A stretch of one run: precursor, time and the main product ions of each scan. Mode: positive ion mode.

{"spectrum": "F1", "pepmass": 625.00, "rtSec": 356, "ions": {"121.0288": 4, "149.0236": 29, "193.0502": 4, "207.0654": 16, "229.0476": 7, "265.1075": 8, "363.1409": 5, "403.0999": 9, "479.1525": 7, "557.1625": 100, "558.1660": 26, "559.1693": 5, "571.1422": 4, "573.1378": 4}}

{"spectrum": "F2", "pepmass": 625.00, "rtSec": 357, "ions": {"121.0294": 3, "149.0239": 25, "193.0505": 5, "207.0660": 15, "229.0480": 6, "265.1078": 7, "363.1414": 4, "403.1004": 7, "479.1532": 6, "513.1376": 4, "557.1633": 100, "558.1665": 27, "559.1684": 6, "571.1434": 3, "573.1380": 4}}

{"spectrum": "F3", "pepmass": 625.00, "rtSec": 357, "ions": {"149.0238": 21, "193.0502": 4, "207.0657": 12, "229.0474": 5, "265.1079": 5, "363.1419": 3, "403.1006": 6, "479.1533": 4, "513.1373": 6, "557.1630": 100, "558.1658": 27, "559.1672": 5, "573.1380": 4}}

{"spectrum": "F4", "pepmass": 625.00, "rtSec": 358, "ions": {"149.0237": 19, "193.0503": 4, "207.0657": 12, "229.0479": 5, "265.1079": 4, "403.1002": 6, "513.1369": 8, "557.1633": 100, "558.1656": 25, "559.1691": 5, "571.1423": 3}}

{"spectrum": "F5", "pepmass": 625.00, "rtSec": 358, "ions": {"121.0289": 5, "149.0237": 32, "193.0502": 5, "207.0657": 21, "229.0477": 10, "265.1079": 7, "363.1409": 3, "389.2513": 5, "403.1000": 13, "421.3461": 3, "479.1537": 3, "513.1371": 23, "514.1408": 5, "525.3580": 5, "537.1941": 4, "543.3674": 4, "557.1634": 100, "557.4021": 4, "558.1664": 27, "559.1686": 6, "571.1431": 11, "573.1399": 4}}

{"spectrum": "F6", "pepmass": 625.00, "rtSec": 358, "ions": {"121.0291": 8, "149.0239": 53, "193.0503": 7, "207.0658": 36, "229.0481": 19, "265.1083": 13, "389.2517": 10, "403.1008": 24, "421.3469": 8, "439.3574": 6, "513.1372": 65, "514.1406": 15, "525.3579": 14, "526.3610": 5, "537.1946": 10, "543.3683": 11, "557.1635": 100, "558.1666": 25, "559.1690": 5, "571.1428": 32, "572.1465": 8, "573.1414": 5}}

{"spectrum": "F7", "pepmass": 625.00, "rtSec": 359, "ions": {"121.0292": 9, "149.0239": 60, "193.0505": 7, "207.0658": 43, "228.1741": 6, "229.0484": 22, "265.1082": 16, "389.2520": 11, "403.1002": 28, "421.3470": 13, "439.3578": 9, "513.1370": 100, "514.1405": 24, "525.3578": 23, "526.3610": 7, "537.1947": 16, "543.3682": 16, "544.3722": 6, "557.1636": 54, "558.1671": 14, "571.1429": 41, "572.1457": 11}}

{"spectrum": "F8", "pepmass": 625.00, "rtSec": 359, "ions": {"121.0291": 9, "149.0238": 61, "189.0557": 6, "207.0656": 46, "228.1732": 8, "229.0480": 20, "265.1078": 20, "318.1127": 6, "389.2514": 16, "403.0999": 26, "421.3467": 14, "439.3580": 9, "513.1371": 100, "514.1406": 23, "525.3574": 22, "526.3611": 8, "537.1949": 23, "538.1981": 6, "543.3681": 17, "557.1630": 22, "571.1426": 35, "572.1454": 9}}

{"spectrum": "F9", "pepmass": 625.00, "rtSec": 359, "ions": {"121.0289": 12, "149.0237": 87, "189.0559": 12, "207.0657": 69, "228.1736": 14, "229.0482": 24, "265.1079": 35, "318.1128": 12, "389.2512": 35, "403.1002": 27, "421.3470": 16, "439.3577": 11, "507.3447": 8, "513.1371": 100, "514.1404": 24, "525.3578": 28, "526.3608": 9, "537.1942": 46, "538.1973": 11, "543.3683": 21, "557.1636": 12, "571.1429": 32}}

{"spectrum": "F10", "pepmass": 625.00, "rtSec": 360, "ions": {"121.0289": 13, "149.0237": 100, "189.0557": 17, "207.0655": 77, "208.0694": 9, "228.1744": 19, "229.0488": 22, "265.1078": 46, "318.1129": 12, "389.2511": 49, "390.2556": 10, "403.1003": 19, "421.3462": 11, "479.1529": 10, "513.1370": 58, "514.1407": 13, "525.3574": 19, "537.1942": 61, "538.1979": 15, "543.3669": 14, "571.1424": 16, "577.1534": 9}}

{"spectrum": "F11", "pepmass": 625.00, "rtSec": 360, "ions": {"121.0291": 13, "149.0237": 100, "150.0276": 8, "189.0555": 20, "207.0658": 80, "208.0694": 9, "228.1746": 22, "229.0485": 17, "265.1076": 50, "266.1111": 8, "318.1136": 8, "363.1090": 7, "389.2509": 57, "390.2543": 11, "403.0999": 14, "479.1529": 10, "513.1368": 24, "525.3571": 9, "537.1945": 74, "538.1976": 18, "577.1524": 11, "615.1696": 8}}

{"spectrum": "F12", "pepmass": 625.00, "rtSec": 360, "ions": {"121.0289": 13, "149.0234": 100, "150.0271": 8, "189.0552": 17, "207.0657": 75, "208.0684": 9, "228.1747": 18, "229.0484": 15, "247.0969": 7, "265.1071": 50, "266.1110": 7, "363.1086": 7, "389.2512": 50, "390.2543": 10, "403.0996": 10, "479.1534": 9, "513.1370": 6, "537.1943": 75, "538.1979": 18, "563.3048": 8, "577.1534": 11, "615.1688": 9}}

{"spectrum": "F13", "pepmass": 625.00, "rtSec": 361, "ions": {"121.0291": 12, "149.0237": 100, "150.0273": 8, "189.0553": 20, "207.0657": 72, "208.0694": 9, "228.1744": 13, "229.0488": 15, "233.0927": 9, "265.1076": 49, "266.1116": 7, "389.2512": 52, "390.2545": 10, "403.0998": 9, "414.1658": 12, "479.1529": 7, "537.1942": 74, "538.1979": 18, "563.3024": 9, "577.1537": 12, "607.3293": 7, "615.1683": 9}}

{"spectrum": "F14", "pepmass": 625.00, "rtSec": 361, "ions": {"121.0289": 12, "146.0603": 14, "149.0236": 100, "150.0269": 8, "189.0553": 19, "207.0657": 75, "208.0685": 8, "228.1746": 10, "229.0485": 16, "233.0925": 20, "265.1073": 51, "266.1112": 8, "389.2509": 69, "390.2544": 13, "403.1002": 10, "414.1661": 27, "537.1942": 79, "538.1976": 18, "563.3041": 10, "577.1531": 12, "601.1896": 18, "615.1676": 10}}

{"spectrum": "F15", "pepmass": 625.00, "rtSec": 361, "ions": {"121.0292": 10, "146.0604": 21, "149.0236": 92, "189.0555": 16, "207.0656": 73, "208.0687": 8, "229.0489": 14, "233.0925": 32, "265.1071": 47, "389.2511": 83, "390.2541": 15, "403.0991": 8, "414.1659": 42, "415.1688": 10, "493.1684": 10, "537.1943": 68, "538.1985": 17, "563.3041": 8, "577.1542": 10, "601.1892": 100, "602.1927": 30, "615.1681": 15}}

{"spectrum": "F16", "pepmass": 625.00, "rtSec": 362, "ions": {"146.0604": 7, "149.0238": 28, "189.0557": 4, "207.0658": 20, "229.0493": 4, "233.0926": 11, "265.1078": 12, "389.2514": 27, "390.2549": 5, "414.1663": 14, "415.1698": 3, "493.1689": 4, "537.1948": 16, "538.1987": 4, "601.1895": 100, "601.4374": 4, "602.1936": 30, "603.1958": 7, "615.1697": 5, "617.1647": 5}}

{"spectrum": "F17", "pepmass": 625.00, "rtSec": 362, "ions": {"146.0602": 4, "149.0236": 23, "193.0501": 4, "207.0658": 15, "233.0924": 6, "265.1076": 8, "389.2510": 23, "390.2543": 4, "408.3102": 3, "414.1656": 9, "473.1443": 4, "493.1681": 3, "537.1940": 9, "601.1891": 100, "602.1926": 30, "603.1942": 6, "615.1681": 3, "617.1631": 7}}

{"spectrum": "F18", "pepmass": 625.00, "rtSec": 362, "ions": {"149.0238": 14, "193.0500": 3, "207.0657": 7, "265.1075": 3, "389.2511": 12, "473.1440": 3, "537.1938": 3, "601.1891": 100, "602.1923": 28, "603.1945": 6, "617.1639": 5}}

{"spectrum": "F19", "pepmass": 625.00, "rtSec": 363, "ions": {"149.0237": 12, "193.0498": 3, "207.0656": 5, "389.2511": 10, "473.1447": 4, "601.1889": 100, "602.1931": 30, "603.1952": 6, "617.1633": 4}}

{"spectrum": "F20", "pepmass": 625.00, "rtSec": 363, "ions": {"149.0238": 11, "193.0503": 4, "207.0658": 4, "389.2515": 9, "473.1448": 4, "601.1891": 100, "602.1931": 29, "603.1959": 7, "617.1635": 4}}

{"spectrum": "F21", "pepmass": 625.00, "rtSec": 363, "ions": {"149.0238": 11, "193.0500": 4, "207.0658": 3, "389.2512": 8, "473.1447": 4, "601.1892": 100, "602.1931": 29, "603.1958": 7, "617.1635": 4}}

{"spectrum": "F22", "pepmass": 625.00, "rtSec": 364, "ions": {"149.0236": 10, "193.0497": 4, "389.2509": 7, "473.1443": 4, "601.1893": 100, "602.1929": 30, "603.1949": 7, "617.1630": 4}}

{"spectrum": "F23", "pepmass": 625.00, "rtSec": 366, "ions": {"146.0604": 5, "149.0238": 28, "189.0564": 4, "193.0506": 4, "207.0658": 26, "222.1288": 7, "229.0485": 3, "265.1074": 16, "389.2513": 28, "390.2539": 5, "423.3627": 7, "493.1689": 9, "537.1948": 20, "538.1978": 5, "543.3536": 4, "601.1895": 100, "601.4365": 3, "602.1931": 29, "603.1959": 6, "617.1646": 4}}

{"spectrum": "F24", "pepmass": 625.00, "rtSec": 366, "ions": {"146.0605": 23, "149.0237": 71, "189.0548": 9, "193.0502": 10, "207.0655": 71, "208.0683": 8, "222.1277": 20, "229.0499": 10, "240.1757": 8, "265.1076": 44, "389.2512": 56, "390.2535": 11, "423.3617": 20, "444.1629": 13, "473.2399": 9, "493.1686": 22, "537.1936": 56, "538.1977": 13, "543.3544": 22, "544.3575": 8, "601.1891": 100, "602.1924": 29}}

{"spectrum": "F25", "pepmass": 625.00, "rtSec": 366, "ions": {"146.0606": 41, "149.0236": 97, "193.0500": 12, "207.0655": 100, "208.0688": 12, "222.1284": 23, "240.1747": 11, "265.1075": 55, "292.1662": 15, "345.0848": 16, "389.2509": 55, "390.2539": 12, "423.3622": 24, "444.1628": 29, "473.2405": 17, "493.1688": 25, "537.1943": 74, "538.1976": 18, "543.3544": 45, "544.3583": 15, "601.1895": 62, "602.1930": 17}}

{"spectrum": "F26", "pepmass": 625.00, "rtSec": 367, "ions": {"146.0607": 38, "149.0237": 100, "189.0566": 11, "207.0658": 100, "208.0690": 11, "222.1293": 16, "229.0496": 11, "240.1748": 13, "265.1077": 49, "292.1658": 12, "345.0828": 18, "389.2512": 36, "423.3622": 15, "441.1532": 13, "444.1639": 40, "473.2395": 17, "493.1685": 19, "537.1945": 65, "538.1982": 16, "543.3539": 40, "544.3577": 13, "601.1902": 35}}

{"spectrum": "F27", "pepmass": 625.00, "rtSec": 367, "ions": {"146.0602": 30, "149.0238": 100, "189.0563": 10, "202.0785": 10, "207.0657": 100, "208.0686": 12, "229.0487": 11, "240.1748": 15, "265.1078": 44, "292.1662": 10, "345.0810": 18, "389.2512": 24, "441.1529": 16, "444.1622": 41, "473.2398": 13, "493.1682": 13, "537.1936": 59, "538.1979": 15, "541.3520": 13, "543.3543": 30, "601.1888": 26, "607.3297": 12}}

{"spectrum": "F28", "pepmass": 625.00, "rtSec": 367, "ions": {"146.0609": 18, "149.0237": 91, "207.0658": 100, "208.0693": 12, "229.0496": 13, "240.1753": 16, "265.1077": 43, "304.0970": 11, "315.1134": 11, "345.0837": 12, "389.2510": 18, "441.1530": 16, "444.1636": 39, "455.3525": 14, "493.1690": 12, "537.1945": 62, "538.1978": 14, "541.3510": 11, "543.3542": 18, "601.1895": 21, "607.3312": 20, "609.1804": 10}}

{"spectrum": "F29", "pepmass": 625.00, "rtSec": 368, "ions": {"146.0607": 12, "149.0234": 89, "207.0657": 100, "208.0688": 12, "229.0487": 13, "240.1754": 17, "265.1071": 45, "304.0967": 31, "315.1130": 11, "387.2357": 14, "389.2506": 14, "437.3402": 16, "441.1524": 12, "444.1634": 27, "455.3513": 43, "456.3549": 12, "473.3621": 18, "537.1943": 62, "538.1983": 15, "601.1890": 20, "607.3294": 28, "609.1803": 11}}

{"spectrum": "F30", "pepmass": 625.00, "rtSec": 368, "ions": {"120.0810": 13, "149.0234": 76, "207.0655": 97, "229.0488": 13, "240.1750": 16, "251.0989": 15, "265.1073": 47, "304.0971": 69, "305.1001": 15, "387.2352": 17, "437.3402": 28, "444.1638": 18, "455.3513": 100, "456.3550": 31, "473.3620": 44, "474.3655": 14, "506.3564": 15, "537.1935": 64, "538.1984": 15, "601.1895": 17, "607.3292": 31, "609.1790": 13}}

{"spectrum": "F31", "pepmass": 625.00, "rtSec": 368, "ions": {"120.0811": 15, "149.0238": 44, "207.0656": 53, "210.1483": 11, "226.0503": 11, "240.1746": 11, "251.1010": 22, "265.1075": 27, "304.0970": 77, "305.1003": 16, "387.2350": 10, "437.3408": 27, "455.3517": 100, "456.3556": 31, "460.2442": 15, "473.3624": 45, "474.3656": 13, "537.1937": 40, "538.1982": 9, "601.1891": 9, "607.3298": 15, "613.3719": 11}}

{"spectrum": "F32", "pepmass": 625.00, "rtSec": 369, "ions": {"120.0811": 22, "146.0607": 11, "149.0238": 32, "207.0658": 40, "210.1483": 16, "226.0502": 14, "240.1756": 10, "251.1022": 35, "265.1074": 24, "304.0974": 92, "305.1008": 20, "387.2355": 9, "437.3416": 28, "455.3524": 100, "456.3560": 31, "457.3630": 9, "460.2446": 25, "473.3631": 44, "474.3660": 13, "537.1946": 31, "607.3303": 10, "613.3735": 11}}

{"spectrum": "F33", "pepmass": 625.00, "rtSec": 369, "ions": {"120.0811": 30, "146.0603": 16, "149.0233": 29, "207.0657": 39, "210.1483": 22, "226.0500": 14, "240.1748": 11, "251.1019": 48, "265.1075": 23, "304.0972": 100, "305.0999": 21, "387.2357": 9, "437.3414": 27, "455.3516": 94, "456.3552": 29, "457.3632": 10, "460.2443": 36, "461.2468": 10, "473.3625": 38, "474.3661": 11, "537.1939": 30, "613.3729": 10}}

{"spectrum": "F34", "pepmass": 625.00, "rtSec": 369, "ions": {"120.0810": 36, "146.0605": 21, "149.0232": 40, "207.0657": 53, "210.1480": 27, "226.0502": 14, "240.1754": 15, "251.1021": 61, "265.1075": 30, "304.0973": 100, "305.1004": 23, "387.2352": 12, "437.3412": 28, "441.1526": 21, "455.3517": 92, "456.3552": 27, "460.2443": 48, "461.2481": 14, "473.3620": 38, "537.1934": 40, "607.3306": 13, "619.4333": 13}}

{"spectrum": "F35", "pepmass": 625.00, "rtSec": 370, "ions": {"120.0812": 47, "146.0606": 30, "149.0235": 70, "207.0654": 90, "210.1481": 35, "240.1746": 21, "242.1928": 20, "251.1012": 76, "265.1071": 52, "304.0971": 100, "305.0998": 21, "387.2346": 21, "433.2776": 22, "437.3409": 37, "441.1523": 47, "455.3513": 89, "456.3548": 27, "460.2442": 60, "473.3619": 33, "537.1943": 63, "607.3298": 22, "619.4369": 26}}

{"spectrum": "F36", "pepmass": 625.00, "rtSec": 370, "ions": {"112.1127": 19, "120.0809": 35, "146.0605": 25, "149.0235": 88, "207.0656": 100, "210.1493": 23, "240.1758": 18, "242.1944": 31, "251.1017": 53, "265.1077": 59, "304.0981": 50, "387.2352": 24, "433.2776": 24, "437.3420": 28, "439.3560": 19, "441.1519": 59, "455.3524": 54, "460.2450": 35, "527.1532": 24, "537.1944": 64, "607.3297": 19, "619.4384": 31}}

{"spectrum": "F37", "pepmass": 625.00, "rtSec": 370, "ions": {"112.1125": 17, "120.0808": 22, "146.0613": 18, "149.0236": 86, "207.0656": 100, "242.1936": 30, "251.0988": 28, "265.1078": 64, "304.0971": 17, "387.2347": 18, "428.3362": 19, "433.2765": 25, "441.1524": 47, "455.3515": 24, "460.2439": 16, "461.1424": 33, "527.1524": 30, "537.1935": 58, "577.1536": 18, "607.3301": 19, "609.1796": 17, "619.4387": 24}}

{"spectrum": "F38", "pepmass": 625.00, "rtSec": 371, "ions": {"112.1121": 14, "120.0812": 14, "149.0236": 86, "188.0707": 16, "189.0593": 17, "207.0657": 100, "229.0488": 16, "242.1943": 23, "251.0955": 16, "258.2213": 15, "265.1075": 72, "298.1447": 13, "315.1142": 13, "428.3371": 16, "433.2786": 23, "441.1515": 25, "461.1419": 50, "527.1525": 30, "537.1940": 46, "577.1536": 16, "607.3301": 16, "609.1793": 15}}

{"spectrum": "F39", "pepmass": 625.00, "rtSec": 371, "ions": {"112.1119": 12, "149.0236": 80, "152.0609": 12, "188.0704": 13, "189.0583": 18, "207.0658": 100, "208.0690": 12, "215.0903": 11, "229.0481": 12, "242.1947": 15, "258.2213": 13, "265.1076": 80, "266.1110": 11, "389.2508": 11, "428.3369": 14, "433.2772": 19, "461.1422": 67, "462.1460": 16, "527.1539": 24, "537.1949": 34, "577.1533": 12, "607.3295": 14}}

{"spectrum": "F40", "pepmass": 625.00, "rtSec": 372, "ions": {"91.0545": 11, "121.0298": 11, "149.0236": 82, "189.0589": 21, "203.0852": 13, "205.1008": 11, "207.0659": 100, "208.0686": 12, "215.0901": 11, "229.0484": 10, "258.2216": 12, "265.1078": 94, "266.1120": 15, "381.1302": 17, "423.3611": 10, "428.3370": 12, "433.2772": 14, "461.1422": 89, "462.1461": 20, "527.1520": 14, "537.1946": 28, "607.3292": 10}}

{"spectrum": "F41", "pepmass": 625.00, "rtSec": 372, "ions": {"91.0547": 12, "121.0301": 12, "149.0236": 78, "189.0575": 20, "202.0785": 10, "203.0849": 13, "204.0933": 10, "205.1009": 12, "207.0657": 96, "208.0689": 12, "215.0916": 11, "229.0477": 9, "258.2226": 11, "265.1075": 98, "266.1113": 15, "381.1300": 26, "423.3624": 11, "428.3358": 9, "433.2772": 13, "461.1421": 100, "462.1454": 20, "537.1938": 22}}

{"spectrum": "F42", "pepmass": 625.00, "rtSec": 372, "ions": {"91.0543": 13, "120.0811": 14, "121.0296": 11, "146.0604": 10, "149.0237": 73, "189.0584": 21, "203.0843": 12, "205.1004": 11, "207.0659": 93, "208.0689": 11, "215.0918": 11, "221.0927": 20, "265.1077": 100, "266.1117": 15, "320.1284": 12, "381.1306": 37, "423.3618": 9, "430.2341": 12, "433.2766": 11, "461.1416": 99, "462.1451": 21, "537.1926": 20}}

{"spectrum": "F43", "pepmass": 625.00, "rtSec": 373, "ions": {"91.0545": 16, "120.0809": 38, "146.0607": 19, "149.0234": 66, "182.1540": 13, "189.0567": 17, "203.0836": 11, "207.0656": 82, "210.1488": 31, "221.0924": 79, "265.1078": 92, "266.1111": 14, "320.1283": 12, "329.2231": 11, "381.1305": 46, "430.2336": 45, "431.2368": 12, "461.1415": 100, "462.1449": 21, "537.1937": 18, "611.3073": 33, "612.3103": 12}}

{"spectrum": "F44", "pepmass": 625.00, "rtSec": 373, "ions": {"91.0545": 8, "120.0810": 47, "146.0602": 20, "149.0234": 32, "182.1542": 18, "189.0570": 8, "203.0832": 8, "207.0654": 38, "210.1490": 40, "221.0925": 100, "222.0954": 13, "265.1077": 43, "329.2224": 13, "355.2010": 8, "381.1311": 24, "430.2337": 56, "431.2368": 14, "461.1416": 48, "462.1452": 11, "537.1941": 10, "611.3071": 39, "612.3106": 13}}

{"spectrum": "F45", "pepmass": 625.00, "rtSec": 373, "ions": {"120.0811": 47, "146.0604": 19, "149.0236": 19, "182.1542": 18, "203.0822": 6, "207.0655": 22, "210.1489": 41, "211.1508": 6, "221.0924": 100, "222.0956": 14, "265.1078": 24, "276.1024": 7, "329.2226": 14, "355.2021": 9, "381.1309": 12, "430.2337": 58, "431.2366": 15, "461.1418": 30, "462.1456": 6, "537.1937": 7, "611.3073": 40, "612.3104": 13}}

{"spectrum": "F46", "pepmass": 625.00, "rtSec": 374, "ions": {"120.0812": 47, "146.0605": 18, "149.0236": 16, "182.1544": 19, "203.0825": 6, "207.0658": 19, "210.1492": 41, "211.1513": 6, "221.0926": 100, "222.0956": 14, "265.1082": 18, "276.1024": 9, "329.2229": 14, "355.2020": 10, "381.1309": 9, "430.2341": 66, "431.2373": 17, "461.1422": 29, "462.1454": 6, "537.1946": 7, "611.3077": 45, "612.3113": 16}}

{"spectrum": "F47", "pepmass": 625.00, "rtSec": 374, "ions": {"120.0813": 46, "146.0607": 17, "149.0238": 20, "182.1547": 19, "203.0822": 7, "207.0659": 24, "210.1494": 40, "215.0908": 6, "221.0927": 100, "222.0960": 13, "265.1082": 20, "276.1028": 10, "329.2225": 14, "355.2024": 9, "381.1302": 6, "430.2336": 58, "431.2371": 15, "461.1418": 34, "462.1455": 7, "537.1943": 10, "611.3079": 43, "612.3114": 15}}

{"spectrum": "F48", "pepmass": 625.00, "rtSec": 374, "ions": {"120.0810": 44, "146.0604": 17, "149.0235": 38, "182.1544": 17, "207.0656": 46, "210.1489": 39, "215.0912": 12, "221.0925": 100, "222.0957": 13, "229.0479": 11, "247.0586": 8, "265.1077": 37, "276.1021": 12, "329.2227": 14, "355.2019": 9, "430.2340": 59, "431.2372": 15, "461.1422": 65, "462.1460": 14, "537.1937": 19, "611.3079": 44, "612.3107": 15}}

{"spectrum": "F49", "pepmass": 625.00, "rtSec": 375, "ions": {"120.0810": 29, "146.0604": 13, "149.0237": 59, "157.0506": 9, "182.1541": 10, "189.0557": 12, "207.0656": 70, "210.1491": 23, "215.0912": 16, "221.0925": 59, "229.0479": 15, "247.0586": 11, "265.1077": 65, "266.1105": 9, "430.2336": 39, "431.2368": 10, "461.1419": 100, "462.1453": 23, "537.1946": 25, "569.1270": 10, "611.3082": 27, "612.3123": 10}}

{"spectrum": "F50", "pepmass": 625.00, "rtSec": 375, "ions": {"120.0811": 13, "121.0292": 8, "149.0237": 66, "157.0508": 9, "188.0463": 12, "189.0555": 14, "207.0657": 75, "208.0688": 9, "210.1492": 10, "215.0912": 14, "221.0926": 21, "229.0475": 14, "247.0586": 10, "265.1080": 75, "266.1115": 11, "430.2339": 13, "461.1422": 100, "462.1461": 21, "537.1945": 24, "569.1277": 9, "607.3314": 8, "611.3090": 10}}

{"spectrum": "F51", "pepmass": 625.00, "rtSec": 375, "ions": {"120.0811": 8, "121.0291": 9, "149.0237": 69, "157.0503": 8, "188.0460": 13, "189.0555": 16, "207.0658": 77, "208.0694": 10, "215.0910": 12, "221.0932": 8, "222.1285": 8, "229.0481": 14, "247.0583": 9, "258.2224": 7, "265.1081": 83, "266.1113": 13, "461.1422": 100, "462.1459": 21, "485.1781": 7, "537.1946": 23, "569.1268": 10, "607.3296": 9}}

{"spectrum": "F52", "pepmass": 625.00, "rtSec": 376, "ions": {"120.0812": 7, "121.0295": 10, "149.0239": 75, "157.0504": 8, "188.0462": 12, "189.0555": 15, "207.0659": 85, "208.0697": 11, "215.0908": 12, "222.1280": 10, "229.0480": 16, "247.0592": 8, "258.2223": 8, "265.1079": 87, "266.1113": 13, "461.1421": 100, "462.1460": 21, "485.1786": 26, "537.1951": 24, "569.1271": 13, "571.1789": 16, "607.3301": 9}}

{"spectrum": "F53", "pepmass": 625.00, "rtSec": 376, "ions": {"121.0295": 10, "149.0239": 81, "157.0505": 8, "188.0466": 9, "189.0567": 17, "207.0661": 95, "208.0694": 11, "215.0913": 13, "222.1286": 12, "229.0483": 21, "247.0592": 8, "265.1080": 90, "266.1117": 13, "461.1423": 100, "462.1459": 20, "485.1787": 92, "486.1823": 22, "537.1951": 27, "569.1272": 18, "571.1793": 40, "572.1827": 12, "607.3306": 8}}

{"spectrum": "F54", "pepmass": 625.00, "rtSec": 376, "ions": {"149.0235": 27, "189.0577": 6, "203.0854": 3, "207.0658": 32, "208.0691": 4, "215.0899": 5, "222.1279": 4, "229.0477": 8, "247.0582": 4, "265.1077": 31, "266.1115": 4, "461.1420": 39, "462.1458": 8, "485.1783": 100, "485.4012": 4, "486.1822": 26, "487.1845": 4, "537.1940": 12, "569.1268": 7, "571.1782": 35, "572.1820": 10, "577.1531": 4}}

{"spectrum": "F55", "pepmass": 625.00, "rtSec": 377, "ions": {"149.0238": 20, "189.0604": 5, "202.0784": 4, "203.0853": 5, "207.0659": 27, "229.0481": 11, "247.0588": 4, "249.1108": 4, "265.1081": 29, "266.1117": 4, "444.1631": 6, "461.1422": 41, "462.1459": 9, "485.1789": 100, "486.1817": 23, "487.1853": 4, "537.1949": 18, "538.1979": 4, "569.1277": 8, "571.1791": 58, "572.1824": 17, "577.1541": 6}}

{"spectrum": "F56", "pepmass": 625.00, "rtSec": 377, "ions": {"149.0239": 10, "207.0659": 13, "229.0481": 8, "265.1096": 15, "444.1633": 6, "461.1425": 18, "462.1456": 4, "485.1786": 100, "486.1822": 25, "487.1847": 4, "537.1948": 10, "569.1271": 5, "571.1790": 40, "572.1821": 11, "577.1533": 4}}

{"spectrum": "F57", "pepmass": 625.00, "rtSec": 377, "ions": {"120.0812": 5, "146.0607": 3, "149.0235": 8, "207.0659": 12, "210.1492": 3, "229.0479": 7, "265.1125": 17, "444.1633": 6, "453.1161": 3, "461.1421": 13, "474.2603": 6, "485.1789": 100, "486.1823": 24, "487.1849": 4, "537.1946": 9, "569.1270": 6, "571.1790": 35, "572.1825": 10, "577.1530": 5}}

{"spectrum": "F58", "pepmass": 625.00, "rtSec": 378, "ions": {"120.0813": 14, "146.0605": 9, "149.0240": 15, "207.0658": 19, "210.1490": 10, "229.0479": 14, "247.1068": 5, "265.1139": 40, "266.1172": 6, "305.1004": 7, "444.1636": 9, "453.1159": 9, "461.1422": 22, "474.2606": 21, "475.2635": 5, "485.1789": 100, "486.1823": 24, "537.1949": 18, "569.1271": 11, "571.1790": 49, "572.1823": 14, "577.1539": 10}}

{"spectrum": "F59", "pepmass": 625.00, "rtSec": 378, "ions": {"120.0812": 29, "146.0606": 19, "149.0239": 31, "207.0659": 40, "210.1494": 22, "229.0480": 29, "247.1066": 10, "265.1140": 87, "266.1169": 13, "305.1003": 18, "444.1630": 11, "453.1163": 22, "461.1425": 41, "474.2605": 39, "475.2646": 11, "485.1789": 100, "486.1827": 24, "537.1946": 32, "569.1280": 23, "571.1794": 60, "572.1831": 17, "577.1539": 24}}

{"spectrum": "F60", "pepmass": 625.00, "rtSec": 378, "ions": {"120.0812": 26, "146.0604": 17, "149.0238": 39, "207.0658": 50, "210.1491": 20, "229.0478": 36, "247.0586": 11, "247.1066": 10, "265.1126": 100, "266.1157": 15, "305.0999": 26, "453.1163": 29, "461.1422": 52, "462.1456": 11, "474.2603": 36, "485.1792": 53, "486.1826": 12, "537.1945": 33, "569.1274": 25, "571.1793": 50, "572.1825": 14, "577.1533": 35}}

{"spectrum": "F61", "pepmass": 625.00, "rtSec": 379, "ions": {"120.0809": 18, "146.0607": 12, "149.0237": 43, "207.0656": 56, "210.1487": 12, "229.0475": 35, "247.0584": 12, "265.1107": 100, "266.1143": 15, "305.1000": 29, "353.2302": 13, "403.1006": 11, "453.1159": 38, "461.1421": 69, "462.1465": 15, "474.2604": 30, "485.1786": 24, "537.1947": 33, "569.1276": 25, "571.1788": 52, "572.1824": 15, "577.1531": 43}}

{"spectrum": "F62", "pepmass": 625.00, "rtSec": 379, "ions": {"120.0808": 10, "149.0237": 49, "195.0922": 11, "207.0658": 63, "229.0479": 32, "247.0581": 13, "265.1094": 100, "266.1124": 15, "305.0999": 27, "353.2297": 18, "403.1001": 13, "453.1159": 33, "461.1421": 71, "462.1455": 14, "474.2595": 14, "493.1687": 14, "537.1945": 30, "569.1272": 17, "571.1783": 62, "572.1817": 18, "577.1535": 41, "578.1570": 10}}

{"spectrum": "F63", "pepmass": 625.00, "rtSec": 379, "ions": {"149.0239": 51, "189.0552": 11, "195.0924": 14, "207.0659": 70, "229.0489": 26, "247.0584": 11, "265.1088": 100, "266.1125": 15, "305.1005": 23, "353.2302": 30, "365.1211": 8, "403.1009": 15, "453.1163": 29, "461.1423": 70, "462.1460": 15, "493.1687": 38, "537.1950": 29, "569.1273": 12, "571.1790": 74, "572.1824": 20, "577.1541": 37, "578.1575": 9}}

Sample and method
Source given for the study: cover crops
Preparation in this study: Root exudates from hydroponic cultures; Acquity UPLC (T3 column) with Xevo G2-XS Q-TOF, positive mode, DIA acquisition.
Sample: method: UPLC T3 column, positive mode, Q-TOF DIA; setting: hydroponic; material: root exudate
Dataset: CoverCrop RootExudates LCMS/MS DIA
Keywords: cover crops, root exudates
